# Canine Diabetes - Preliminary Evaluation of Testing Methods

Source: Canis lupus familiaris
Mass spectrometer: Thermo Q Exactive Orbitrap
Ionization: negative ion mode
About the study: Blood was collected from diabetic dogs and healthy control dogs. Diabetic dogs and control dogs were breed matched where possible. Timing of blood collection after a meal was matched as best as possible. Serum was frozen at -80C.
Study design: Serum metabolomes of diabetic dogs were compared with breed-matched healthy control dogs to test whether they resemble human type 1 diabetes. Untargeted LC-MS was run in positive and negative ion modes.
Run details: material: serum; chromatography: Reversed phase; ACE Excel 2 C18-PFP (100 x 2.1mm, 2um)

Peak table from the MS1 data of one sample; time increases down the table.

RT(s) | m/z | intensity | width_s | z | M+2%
406 | 143.0462 | 7.1e4 | 83 | - | -
406 | 156.0415 | 4.5e4 | 84 | - | -
406 | 145.0255 | 3.6e4 | 83 | - | -
407 | 92.0250 | 1.8e5 | 42 | - | -
407 | 89.0105 | 7.0e4 | 34 | - | -
408 | 263.9800 | 7.2e4 | 3 | - | -
408 | 234.9740 | 6.2e4 | 3 | - | -
408 | 246.9916 | 5.7e4 | 6 | - | -
408 | 217.9890 | 4.9e4 | 4 | - | -
408 | 235.0724 | 4.0e5 | 3 | - | -
408 | 92.0066 | 1.5e5 | 19 | - | -
408 | 178.9772 | 8.0e4 | 82 | - | -
408 | 286.9843 | 7.1e4 | 4 | - | -
408 | 183.0410 | 3.5e4 | 72 | - | -
408 | 330.9742 | 3.3e4 | 4 | - | -
409 | 250.9689 | 4.2e5 | 3 | - | -
409 | 180.0415 | 6.8e4 | 77 | - | -
409 | 167.0350 | 6.3e4 | 6 | - | -
409 | 199.9812 | 5.2e4 | 100 | - | -
409 | 199.0070 | 4.9e4 | 5 | - | -
409 | 217.9617 | 3.3e4 | 84 | - | -
410 | 290.0340 | 2.3e5 | 3 | - | -
410 | 157.0506 | 2.0e5 | 3 | - | -
411 | 149.0242 | 5.1e4 | 5 | - | -
411 | 170.8333 | 3.4e4 | 74 | - | -
411 | 112.0151 | 3.4e4 | 114 | - | -
412 | 230.9967 | 3.4e5 | 3 | 1 | -
412 | 197.0431 | 3.3e5 | 7 | - | -
412 | 131.0713 | 2.7e5 | 6 | 1 | -
412 | 288.0182 | 1.3e5 | 5 | - | -
412 | 259.0133 | 1.1e5 | 6 | - | -
412 | 187.0142 | 7.8e4 | 5 | - | -
412 | 155.9915 | 6.5e4 | 101 | - | -
412 | 186.0771 | 5.1e4 | 5 | - | -
412 | 219.0875 | 5.1e4 | 5 | - | -
412 | 241.0331 | 4.4e4 | 6 | - | -
412 | 115.0764 | 4.2e4 | 5 | - | -
412 | 243.0483 | 3.4e4 | 6 | - | -
412 | 200.0928 | 3.4e4 | 6 | - | -
412 | 113.0606 | 3.2e4 | 6 | - | -
412 | 238.1195 | 3.2e4 | 5 | - | -
413 | 219.0775 | 3.4e5 | 3 | 1 | -
413 | 111.0200 | 1.7e5 | 100 | - | -
413 | 291.0180 | 1.3e5 | 3 | - | -
413 | 123.0201 | 1.2e5 | 96 | - | -
413 | 155.0462 | 7.8e4 | 89 | - | -
413 | 159.0664 | 7.0e4 | 6 | - | -
413 | 265.0306 | 5.7e4 | 6 | - | -
413 | 287.0383 | 3.8e4 | 6 | - | -
413 | 176.9862 | 3.2e4 | 7 | - | -
413 | 141.0306 | 2.5e5 | 95 | - | -
413 | 210.0520 | 4.0e4 | 63 | - | -
413 | 359.0558 | 3.4e4 | 3 | - | -
413 | 184.0363 | 2.9e4 | 76 | - | -
414 | 193.0539 | 2.2e5 | 4 | 1 | -
414 | 203.0019 | 9.8e4 | 5 | - | -
415 | 113.0355 | 2.1e5 | 102 | - | -
415 | 127.0401 | 1.3e5 | 4 | - | -
417 | 181.0507 | 4.3e5 | 3 | 1 | -
417 | 176.0387 | 1.3e5 | 4 | - | -
417 | 242.0426 | 7.7e4 | 6 | - | -
417 | 95.0247 | 7.4e4 | 97 | - | -
417 | 126.9050 | 2.9e4 | 21 | - | -
418 | 174.0560 | 3.8e5 | 3 | - | -
418 | 163.0436 | 1.1e5 | 2 | - | -
418 | 127.0514 | 9.2e4 | 94 | - | -
418 | 130.0662 | 4.2e4 | 3 | - | -
419 | 107.0250 | 1.5e5 | 93 | - | -
419 | 116.0353 | 1.3e5 | 121 | - | -
419 | 108.0202 | 1.1e5 | 99 | - | -
419 | 135.0201 | 3.9e4 | 115 | - | -
419 | 134.0361 | 6.8e4 | 88 | - | -
420 | 119.0251 | 4.1e4 | 99 | - | -
422 | 310.1155 | 2.5e5 | 5 | - | -
423 | 167.0325 | 8.6e4 | 4 | - | -
423 | 213.0381 | 4.1e4 | 3 | - | -
424 | 257.9771 | 1.7e5 | 3 | - | -
424 | 259.9749 | 1.5e5 | 3 | - | -
425 | 276.0488 | 2.3e5 | 3 | - | -
425 | 166.0622 | 5.4e4 | 75 | - | -
425 | 230.0428 | 5.0e4 | 3 | - | -
425 | 230.9557 | 4.5e4 | 62 | - | -
425 | 74.0240 | 4.3e4 | 4 | - | -
425 | 372.9012 | 3.0e4 | 64 | - | -
425 | 172.0980 | 7.9e4 | 3 | - | -
426 | 227.1038 | 1.1e5 | 4 | - | -
426 | 226.0697 | 1.1e5 | 4 | - | -
427 | 233.0122 | 1.1e5 | 4 | - | -
427 | 278.0702 | 9.7e4 | 4 | - | -
427 | 162.0230 | 9.2e4 | 4 | - | -
427 | 129.9758 | 3.6e4 | 38 | - | -
428 | 165.0227 | 2.1e5 | 5 | 1 | -
428 | 176.0750 | 2.0e5 | 3 | 1 | -
428 | 245.1141 | 1.3e5 | 3 | - | -
428 | 136.0517 | 1.3e5 | 93 | - | -
428 | 110.0359 | 7.0e4 | 118 | - | -
428 | 331.0971 | 6.0e4 | 3 | - | -
428 | 130.0874 | 4.2e4 | 6 | - | -
428 | 303.0719 | 3.5e4 | 3 | - | -
429 | 91.0297 | 3.4e4 | 64 | - | -
429 | 197.9632 | 3.1e4 | 15 | - | -
430 | 259.1298 | 3.1e5 | 3 | - | -
430 | 119.9470 | 4.3e4 | 39 | - | -
430 | 124.0278 | 3.6e4 | 82 | - | -
430 | 150.0672 | 3.1e4 | 77 | - | -
430 | 165.0304 | 1.9e5 | 3 | - | -
430 | 122.0361 | 1.6e5 | 96 | - | -
430 | 121.0408 | 7.5e4 | 58 | - | -
430 | 231.0875 | 2.9e4 | 4 | - | -
431 | 160.8421 | 4.1e5 | 71 | 1 | 100
431 | 125.0357 | 1.9e5 | 103 | - | -
431 | 109.0407 | 1.8e5 | 109 | - | -
431 | 302.0678 | 1.7e5 | 3 | - | -
431 | 126.0309 | 6.0e4 | 100 | - | -
432 | 245.1140 | 1.3e5 | 3 | - | -
433 | 233.0124 | 2.3e5 | 5 | 1 | -
433 | 164.0466 | 6.7e4 | 81 | - | -
433 | 150.0309 | 4.8e4 | 82 | - | -
433 | 82.0294 | 3.2e4 | 71 | - | -
434 | 274.9763 | 2.1e5 | 3 | - | -
434 | 346.9753 | 1.9e5 | 3 | - | -
434 | 328.9948 | 1.8e5 | 3 | - | -
434 | 137.0600 | 1.6e5 | 3 | - | -
434 | 219.0874 | 1.6e5 | 3 | - | -
434 | 352.9925 | 1.5e5 | 3 | - | -
434 | 276.9727 | 7.4e4 | 3 | - | -
434 | 79.9565 | 6.9e4 | 2 | - | -
434 | 301.9952 | 5.9e4 | 3 | - | -
434 | 137.0242 | 4.0e4 | 5 | - | -
434 | 175.0248 | 3.8e4 | 3 | - | -
434 | 141.0557 | 3.4e4 | 3 | - | -
435 | 261.0074 | 1.9e5 | 4 | - | -
435 | 144.0666 | 1.1e5 | 4 | - | -
435 | 193.0355 | 6.4e4 | 5 | - | -
435 | 215.0015 | 4.2e4 | 6 | - | -
435 | 116.9345 | 3.6e4 | 11 | - | -
435 | 226.9275 | 3.6e4 | 79 | - | -
435 | 201.0770 | 2.9e4 | 19 | - | -
435 | 123.9021 | 1.9e5 | 17 | - | -
435 | 180.9237 | 6.4e4 | 14 | - | -
435 | 138.8602 | 5.4e4 | 7 | - | -
435 | 223.7981 | 5.2e4 | 7 | - | -
435 | 182.9212 | 4.2e4 | 12 | - | -
435 | 232.9764 | 3.5e4 | 5 | - | -
435 | 225.7958 | 3.1e4 | 6 | - | -
436 | 136.8629 | 4.1e5 | 11 | - | -
436 | 190.0544 | 2.5e5 | 3 | - | -
436 | 125.8999 | 1.2e5 | 14 | - | -
436 | 230.9967 | 7.1e4 | 3 | - | -
436 | 171.0122 | 5.0e4 | 4 | - | -
436 | 221.8007 | 3.6e4 | 7 | - | -
438 | 304.9141 | 1.0e5 | 66 | - | -
438 | 178.9489 | 8.1e4 | 79 | - | -
438 | 327.0293 | 7.2e4 | 5 | - | -
438 | 114.9362 | 6.7e4 | 15 | - | -
438 | 258.0982 | 6.7e4 | 3 | - | -
438 | 130.0872 | 4.8e4 | 3 | - | -
439 | 99.0449 | 1.9e5 | 3 | - | -
439 | 92.0067 | 1.6e5 | 33 | - | -
439 | 143.0351 | 1.5e5 | 4 | - | -
439 | 187.0612 | 1.3e5 | 4 | - | -
439 | 143.0713 | 9.4e4 | 3 | - | -
439 | 167.0327 | 3.3e4 | 5 | - | -
439 | 316.9473 | 3.1e4 | 72 | - | -
440 | 281.1119 | 1.5e5 | 2 | - | -
440 | 79.9564 | 9.2e4 | 3 | - | -
440 | 180.8996 | 7.9e4 | 77 | - | -
440 | 124.0516 | 7.3e4 | 103 | - | -
440 | 128.0354 | 7.8e4 | 70 | - | -
440 | 245.1033 | 4.4e4 | 2 | - | -
441 | 89.0240 | 1.9e5 | 3 | - | -
441 | 346.9389 | 3.0e4 | 5 | - | -
442 | 93.0336 | 3.9e5 | 6 | 1 | -
442 | 368.9717 | 3.6e5 | 5 | 1 | 7
442 | 302.9491 | 2.7e5 | 6 | 1 | -
442 | 230.9490 | 1.9e5 | 6 | - | -
442 | 308.9661 | 1.8e5 | 6 | 1 | -
442 | 284.9685 | 1.6e5 | 6 | 1 | -
442 | 166.9243 | 1.5e5 | 81 | - | -
442 | 158.9786 | 1.5e5 | 79 | - | -
442 | 125.0245 | 9.1e4 | 5 | - | -
442 | 232.9462 | 8.0e4 | 6 | - | -
442 | 370.9367 | 6.7e4 | 6 | - | -
442 | 292.9206 | 4.6e4 | 6 | - | -
442 | 318.9214 | 3.9e4 | 5 | - | -
444 | 257.9689 | 6.3e4 | 8 | - | -
444 | 173.0562 | 4.0e4 | 3 | - | -
444 | 325.0362 | 3.7e4 | 4 | - | -
445 | 365.1353 | 1.4e5 | 3 | - | -
445 | 139.0513 | 4.0e4 | 77 | - | -
445 | 96.9598 | 4.5e5 | 4 | - | -
445 | 259.0134 | 1.8e5 | 5 | - | -
445 | 92.0066 | 1.6e5 | 6 | - | -
445 | 164.8361 | 1.4e5 | 71 | - | -
445 | 265.0306 | 6.8e4 | 5 | - | -
445 | 230.9966 | 6.5e4 | 4 | - | -
445 | 327.0005 | 5.3e4 | 5 | - | -
445 | 164.9473 | 5.0e4 | 4 | - | -
445 | 113.0607 | 4.4e4 | 6 | - | -
445 | 240.0134 | 3.5e4 | 4 | - | -
445 | 189.0111 | 3.2e4 | 5 | - | -
445 | 274.9863 | 3.2e4 | 5 | - | -
446 | 246.0770 | 3.3e5 | 3 | - | -
446 | 202.0873 | 3.2e5 | 3 | 1 | -
446 | 110.0247 | 1.3e5 | 97 | - | -
446 | 187.0143 | 1.1e5 | 5 | - | -
446 | 186.0772 | 7.1e4 | 7 | - | -
446 | 115.0764 | 4.5e4 | 5 | - | -
446 | 124.0405 | 3.1e4 | 6 | - | -
446 | 243.0485 | 3.1e4 | 7 | - | -
446 | 224.1037 | 2.9e4 | 5 | - | -
447 | 151.0400 | 2.2e5 | 3 | - | -
447 | 92.0250 | 1.2e5 | 76 | - | -
447 | 199.0602 | 3.8e4 | 7 | - | -
447 | 204.9807 | 3.0e4 | 5 | - | -
448 | 204.0300 | 2.3e5 | 3 | - | -
448 | 217.0176 | 2.2e5 | 7 | 1 | 5
448 | 247.0280 | 9.9e4 | 3 | - | -
448 | 102.9489 | 3.5e4 | 79 | - | -
448 | 130.0411 | 3.5e4 | 106 | - | -
448 | 217.0288 | 2.9e4 | 7 | - | -
449 | 230.1033 | 1.2e5 | 3 | - | -
449 | 167.0382 | 5.6e4 | 3 | - | -
450 | 175.9594 | 1.2e5 | 79 | - | -
450 | 136.9098 | 3.8e4 | 78 | - | -
450 | 156.8954 | 3.3e4 | 79 | - | -
451 | 227.1038 | 1.6e5 | 3 | - | -
451 | 258.9149 | 4.9e4 | 65 | - | -
451 | 208.0616 | 2.9e5 | 3 | - | -
451 | 284.0539 | 2.2e5 | 3 | - | -
451 | 174.0924 | 1.7e5 | 3 | - | -
451 | 285.0611 | 6.4e4 | 4 | - | -
451 | 252.9787 | 5.8e4 | 3 | - | -
451 | 126.8811 | 3.0e4 | 12 | - | -
451 | 190.0511 | 2.9e4 | 5 | - | -
452 | 261.0073 | 1.1e5 | 3 | - | -
452 | 291.0985 | 4.1e4 | 3 | - | -
453 | 164.9272 | 4.6e5 | 80 | 1 | -
453 | 190.9284 | 4.0e5 | 79 | - | -
453 | 248.9604 | 1.1e5 | 75 | - | -
453 | 164.9569 | 9.7e4 | 89 | - | -
453 | 232.9147 | 7.6e4 | 75 | - | -
453 | 154.8986 | 4.3e4 | 74 | - | -
453 | 320.8859 | 3.5e4 | 67 | - | -
453 | 172.8678 | 3.3e4 | 12 | - | -
453 | 188.9330 | 2.8e4 | 68 | - | -
454 | 242.9433 | 4.2e5 | 78 | 1 | -
454 | 157.0506 | 2.9e5 | 3 | - | -
454 | 146.9386 | 2.7e5 | 79 | - | -
454 | 310.9312 | 8.4e4 | 65 | - | -
454 | 172.0979 | 7.6e4 | 3 | - | -
454 | 169.0507 | 6.6e4 | 3 | - | -
454 | 170.9443 | 5.4e4 | 13 | - | -
454 | 197.9631 | 4.1e4 | 9 | - | -
455 | 106.0409 | 3.0e5 | 117 | - | -
455 | 246.0800 | 1.2e5 | 4 | - | -
455 | 297.0614 | 8.6e4 | 4 | - | -
455 | 94.9247 | 3.9e4 | 14 | - | -
456 | 89.0240 | 2.2e5 | 124 | - | -
456 | 248.0961 | 1.6e5 | 3 | - | -
456 | 295.0912 | 1.5e5 | 3 | - | -
456 | 188.0930 | 1.3e5 | 3 | - | -
456 | 245.1028 | 1.2e5 | 3 | - | -
456 | 199.0602 | 6.9e4 | 6 | - | -
456 | 176.0464 | 3.1e4 | 66 | - | -
457 | 145.0501 | 2.4e5 | 8 | - | -
457 | 170.0822 | 2.3e5 | 3 | - | -
457 | 156.0666 | 1.5e5 | 5 | - | -
457 | 140.0466 | 9.5e4 | 92 | - | -
457 | 251.0670 | 7.1e4 | 4 | - | -
457 | 107.0361 | 5.6e4 | 93 | - | -
457 | 163.0625 | 5.2e4 | 74 | - | -
457 | 154.0622 | 4.8e4 | 18 | - | -
457 | 148.9546 | 3.8e4 | 6 | - | -
457 | 193.0730 | 3.6e4 | 59 | - | -
457 | 168.0668 | 3.1e4 | 4 | - | -
457 | 178.0620 | 3.0e4 | 19 | - | -
457 | 187.0975 | 2.9e4 | 9 | - | -
457 | 133.0143 | 4.2e5 | 3 | - | -
457 | 165.0192 | 3.9e5 | 3 | - | -
457 | 497.1416 | 3.0e5 | 3 | - | -
457 | 132.9951 | 2.2e5 | 3 | - | -
457 | 72.9925 | 2.1e5 | 27 | - | -
457 | 263.0383 | 1.9e5 | 4 | - | -
457 | 201.0672 | 1.9e5 | 2 | 1 | -
457 | 241.0564 | 1.8e5 | 3 | - | -
457 | 152.0466 | 1.7e5 | 90 | - | -
457 | 219.0778 | 1.4e5 | 2 | 1 | -
457 | 225.0622 | 1.4e5 | 5 | - | -
457 | 187.0613 | 1.1e5 | 5 | - | -
457 | 74.0239 | 1.0e5 | 3 | - | -
457 | 279.0987 | 9.6e4 | 2 | - | -
457 | 188.9867 | 9.4e4 | 4 | - | -
457 | 118.9986 | 9.0e4 | 4 | - | -
457 | 117.0193 | 8.5e4 | 5 | - | -
457 | 210.9718 | 7.0e4 | 3 | - | -
457 | 251.0185 | 6.8e4 | 4 | - | -
457 | 348.1303 | 6.7e4 | 4 | - | -
457 | 82.9537 | 6.2e4 | 5 | - | -
457 | 94.9804 | 6.2e4 | 5 | - | -
457 | 323.0413 | 6.0e4 | 4 | - | -
457 | 231.0879 | 5.8e4 | 4 | - | -
457 | 215.0922 | 5.8e4 | 4 | - | -
457 | 377.0294 | 5.7e4 | 4 | - | -
457 | 177.0410 | 5.4e4 | 6 | - | -
457 | 161.0816 | 5.3e4 | 4 | - | -
457 | 264.0606 | 5.0e4 | 3 | - | -
457 | 336.0593 | 5.0e4 | 4 | - | -
457 | 129.0194 | 4.6e4 | 4 | - | -
457 | 215.0021 | 4.6e4 | 4 | - | -
457 | 273.0971 | 4.1e4 | 3 | - | -
457 | 189.0771 | 4.0e4 | 7 | - | -
457 | 199.0067 | 3.8e4 | 3 | - | -
457 | 200.9860 | 3.8e4 | 6 | - | -
457 | 191.0201 | 3.3e4 | 3 | - | -
457 | 130.0510 | 3.1e4 | 98 | - | -
458 | 339.0573 | 3.1e5 | 4 | 1 | -
458 | 216.9811 | 1.6e5 | 3 | - | -
458 | 175.0248 | 1.6e5 | 6 | - | -
458 | 113.0243 | 1.3e5 | 8 | - | -
458 | 136.0403 | 1.3e5 | 3 | - | -
458 | 323.0119 | 8.7e4 | 5 | - | -
458 | 148.0516 | 6.1e4 | 85 | - | -
458 | 126.9051 | 5.9e4 | 4 | - | -
458 | 243.0878 | 3.9e4 | 3 | - | -
458 | 293.0506 | 3.3e4 | 6 | - | -
458 | 170.0570 | 3.1e4 | 9 | - | -
458 | 155.0715 | 3.1e4 | 8 | - | -
458 | 317.0621 | 3.1e4 | 4 | - | -
458 | 341.0873 | 2.9e4 | 5 | - | -
459 | 217.0177 | 2.0e5 | 6 | - | -
459 | 173.0929 | 1.5e5 | 2 | - | -
459 | 130.0874 | 1.5e5 | 3 | - | -
459 | 97.0041 | 1.4e5 | 6 | - | -
459 | 349.0124 | 1.1e5 | 5 | 1 | -
459 | 401.0276 | 1.0e5 | 5 | - | -
459 | 329.0289 | 6.7e4 | 6 | - | -
460 | 269.0668 | 2.4e5 | 4 | - | -
460 | 261.0073 | 1.7e5 | 4 | - | -
460 | 173.0822 | 4.1e4 | 6 | - | -
461 | 226.0276 | 2.6e5 | 3 | - | -
461 | 317.9930 | 2.6e5 | 3 | 1 | -
461 | 245.9938 | 2.4e5 | 3 | - | -
461 | 216.0298 | 1.2e5 | 4 | - | -
461 | 228.0245 | 7.5e4 | 3 | - | -
461 | 385.9806 | 6.9e4 | 3 | - | -
461 | 300.0125 | 6.8e4 | 3 | - | -
461 | 230.9558 | 6.1e4 | 84 | - | -
461 | 247.9908 | 5.9e4 | 3 | - | -
461 | 287.9599 | 5.6e4 | 3 | - | -
461 | 273.0127 | 4.3e4 | 4 | - | -
461 | 215.0823 | 3.9e4 | 7 | - | -
462 | 223.1087 | 3.1e5 | 3 | - | -
462 | 152.9785 | 1.8e5 | 182 | - | -
462 | 259.1085 | 1.4e5 | 3 | - | -
462 | 91.0294 | 2.8e4 | 8 | - | -
463 | 138.0561 | 2.0e5 | 3 | - | -
463 | 184.0616 | 1.2e5 | 3 | - | -
463 | 127.0402 | 9.7e4 | 5 | - | -
463 | 120.0567 | 4.3e4 | 114 | - | -
463 | 136.9324 | 3.1e4 | 51 | - | -
464 | 172.0980 | 4.4e5 | 3 | - | -
464 | 249.0879 | 3.7e5 | 3 | - | -
464 | 222.0804 | 1.1e5 | 3 | - | -
464 | 231.9920 | 1.0e5 | 3 | - | -
464 | 292.0860 | 6.0e4 | 3 | - | -
465 | 212.0022 | 6.0e4 | 4 | - | -
465 | 240.9280 | 4.9e4 | 27 | - | -
465 | 186.0773 | 3.5e4 | 4 | - | -
466 | 156.8954 | 3.6e4 | 50 | - | -
466 | 143.0713 | 3.1e4 | 21 | - | -
467 | 318.0650 | 2.2e5 | 3 | - | -
468 | 79.9563 | 5.5e4 | 3 | - | -
468 | 296.9962 | 5.5e4 | 4 | - | -
468 | 224.9970 | 3.7e4 | 4 | - | -
468 | 141.0557 | 2.9e4 | 4 | - | -
468 | 270.9893 | 1.5e5 | 4 | - | -
468 | 235.0257 | 1.4e5 | 4 | - | -
468 | 231.0333 | 1.4e5 | 3 | - | -
468 | 270.0078 | 8.2e4 | 3 | - | -
468 | 259.9691 | 8.0e4 | 3 | - | -
468 | 260.9600 | 5.5e4 | 4 | - | -
468 | 123.0448 | 4.4e4 | 3 | - | -
468 | 332.9595 | 4.1e4 | 3 | - | -
468 | 338.9767 | 3.9e4 | 3 | - | -
468 | 287.9796 | 3.8e4 | 3 | - | -
469 | 305.0336 | 4.5e5 | 4 | 1 | -
469 | 130.0874 | 2.1e5 | 3 | - | -
469 | 146.9611 | 2.1e5 | 142 | - | -
469 | 173.0931 | 2.0e5 | 3 | - | -
469 | 393.0800 | 1.1e5 | 3 | - | -
469 | 248.0961 | 4.9e4 | 4 | - | -
470 | 211.0611 | 3.4e5 | 4 | - | -
470 | 175.0248 | 1.3e5 | 4 | - | -
470 | 202.0722 | 9.9e4 | 4 | - | -
470 | 181.0498 | 5.2e4 | 4 | - | -
470 | 201.0769 | 5.1e4 | 11 | - | -
470 | 203.0926 | 4.4e4 | 4 | - | -
470 | 203.0560 | 3.9e4 | 3 | - | -
471 | 199.0589 | 1.0e5 | 7 | - | -
